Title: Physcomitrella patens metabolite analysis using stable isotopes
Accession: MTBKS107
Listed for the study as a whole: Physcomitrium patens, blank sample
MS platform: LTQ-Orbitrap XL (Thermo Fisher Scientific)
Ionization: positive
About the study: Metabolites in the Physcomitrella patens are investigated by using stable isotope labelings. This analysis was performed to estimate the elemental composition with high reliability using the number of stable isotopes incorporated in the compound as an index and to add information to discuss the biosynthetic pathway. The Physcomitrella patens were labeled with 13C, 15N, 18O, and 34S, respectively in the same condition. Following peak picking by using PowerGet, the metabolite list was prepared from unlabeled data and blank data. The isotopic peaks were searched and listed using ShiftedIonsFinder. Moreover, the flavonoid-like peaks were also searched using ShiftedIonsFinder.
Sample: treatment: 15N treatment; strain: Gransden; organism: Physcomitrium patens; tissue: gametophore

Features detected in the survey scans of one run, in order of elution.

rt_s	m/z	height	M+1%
1001	395.674	1.6e5	25
1001	210.134	1.5e5	-
1003	163.096	5.0e5	-
1003	339.201	1.9e5	19
1003	417.111	1.8e5	-
1005	399.168	3.7e5	20
1005	352.129	2.2e5	-
1005	351.132	2.1e5	17
1007	383.155	3.7e5	19
1007	310.178	3.3e5	24
1007	959.353	2.4e5	46
1007	391.108	2.2e5	20
1007	376.124	2.0e5	-
1007	954.368	1.9e5	39
1007	477.687	1.8e5	-
1009	319.201	1.7e5	16
1011	469.168	8.4e5	19
1011	343.173	6.3e5	13
1011	691.266	4.6e5	27
1011	708.292	4.2e5	22
1011	666.318	3.7e5	19
1011	117.091	3.2e5	-
1011	649.292	2.9e5	27
1011	370.207	1.9e5	19
1011	302.085	1.7e5	-
1011	487.202	1.7e5	-
1011	468.171	1.5e5	-
1013	413.142	3.7e5	-
1013	407.127	1.7e5	14
1013	414.161	1.6e5	-
1015	418.127	7.8e5	-
1015	291.183	3.8e5	12
1015	785.240	3.0e5	33
1015	381.194	2.5e5	18
1015	417.130	1.7e5	-
1015	379.124	1.5e5	21
1015	414.139	1.5e5	-
1017	246.179	4.1e5	23
1017	587.281	2.6e5	26
1017	233.164	2.3e5	10
